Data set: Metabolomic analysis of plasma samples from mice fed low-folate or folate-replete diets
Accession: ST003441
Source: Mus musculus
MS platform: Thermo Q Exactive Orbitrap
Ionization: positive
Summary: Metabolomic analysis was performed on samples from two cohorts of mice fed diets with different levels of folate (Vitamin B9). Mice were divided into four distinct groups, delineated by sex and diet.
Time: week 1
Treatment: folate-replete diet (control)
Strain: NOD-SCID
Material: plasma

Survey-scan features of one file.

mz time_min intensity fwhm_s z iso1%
968.027 8.11 2.3e5 14 - -
973.254 8.11 1.6e5 8 - -
277.089 8.11 1.4e5 7 - -
302.071 8.13 7.0e5 16 - -
307.026 8.13 5.2e5 15 - -
145.050 8.13 3.5e5 11 - -
219.027 8.13 2.9e5 11 - -
129.066 8.13 1.0e5 12 - -
971.361 8.15 2.7e5 7 - -
344.134 8.15 2.1e5 9 - -
413.083 8.15 1.7e5 9 - -
893.717 8.15 1.6e5 20 - -
775.724 8.15 1.4e5 11 - -
167.081 8.15 1.1e5 12 - -
166.086 8.15 1.0e5 6 - -
971.252 8.17 3.1e5 13 - -
715.976 8.17 2.2e5 6 - -
874.829 8.17 2.1e5 24 - -
414.226 8.17 1.9e5 9 - -
84.081 8.17 1.5e5 15 - -
385.129 8.17 1.5e5 11 - -
303.118 8.17 1.3e5 8 - -
197.090 8.18 9.2e5 12 - -
128.953 8.20 1.6e5 15 - -
148.097 8.22 1.1e6 15 - -
130.086 8.22 7.3e5 16 - -
112.076 8.22 4.5e5 14 - -
206.045 8.22 2.3e5 16 - -
715.821 8.22 1.9e5 8 - -
365.174 8.22 1.8e5 11 - -
496.339 8.22 1.8e5 45 - -
716.054 8.22 1.7e5 9 - -
142.134 8.22 1.5e5 24 - -
973.472 8.22 1.5e5 8 - -
173.092 8.24 1.0e6 13 - -
74.024 8.24 2.5e5 11 - -
869.323 8.24 1.9e5 9 - -
377.141 8.24 1.7e5 7 - -
158.118 8.24 1.0e5 21 - -
191.128 8.24 1.0e5 9 - -
927.349 8.26 2.0e5 9 - -
966.915 8.26 1.7e5 7 - -
210.899 8.26 1.5e5 20 - -
781.221 8.28 2.3e5 11 - -
708.420 8.28 2.1e5 8 - -
973.141 8.28 1.9e5 6 - -
204.009 8.28 1.8e5 9 - -
973.030 8.28 1.8e5 7 - -
210.017 8.28 1.8e5 7 - -
775.306 8.28 1.5e5 11 - -
194.886 8.28 1.1e5 12 - -
165.088 8.28 9.2e4 9 - -
989.033 8.30 5.2e5 16 - -
123.040 8.30 5.1e5 84 - -
172.067 8.30 3.5e5 9 - -
343.161 8.30 2.6e5 14 - -
423.182 8.30 2.2e5 60 - -
782.225 8.30 1.9e5 6 - -
75.026 8.30 1.7e5 7 - -
100.076 8.30 1.2e5 8 - -
904.589 8.30 1.2e5 9 - -
269.111 8.32 2.3e5 9 - -
803.349 8.32 1.9e5 8 - -
365.143 8.32 1.1e5 12 - -
142.098 8.32 1.0e5 9 - -
889.929 8.34 3.1e5 26 - -
890.129 8.34 2.8e5 18 - -
213.000 8.34 2.5e5 8 - -
106.082 8.34 2.1e5 13 - -
164.067 8.34 1.8e5 29 - -
89.079 8.34 1.1e5 12 - -
82.014 8.34 1.1e5 9 - -
989.145 8.36 4.8e5 9 - -
106.090 8.36 3.1e5 12 - -
106.057 8.36 1.8e5 13 - -
167.082 8.36 1.2e5 26 - -
988.922 8.38 6.9e5 21 - -
988.699 8.38 4.6e5 13 - -
890.030 8.38 4.1e5 26 - -
988.476 8.38 3.1e5 22 - -
743.442 8.38 3.0e5 18 - -
169.036 8.38 2.9e5 9 - -
520.274 8.38 2.9e5 12 - -
743.792 8.38 2.2e5 18 - -
676.129 8.40 4.2e5 16 - -
168.077 8.40 3.7e5 11 - -
975.136 8.40 2.0e5 13 - -
890.330 8.40 1.8e5 14 - -
125.000 8.40 1.5e5 36 - -
334.139 8.42 7.1e5 13 - -
348.176 8.42 5.1e5 15 - -
184.064 8.42 4.8e5 14 - -
676.218 8.42 4.7e5 8 - -
269.040 8.42 3.1e5 9 - -
708.514 8.42 3.0e5 9 - -
890.229 8.42 2.7e5 11 - -
989.256 8.42 2.6e5 15 - -
927.128 8.42 1.7e5 16 - -
290.269 8.42 1.3e5 42 - -
247.058 8.44 8.4e5 11 - -
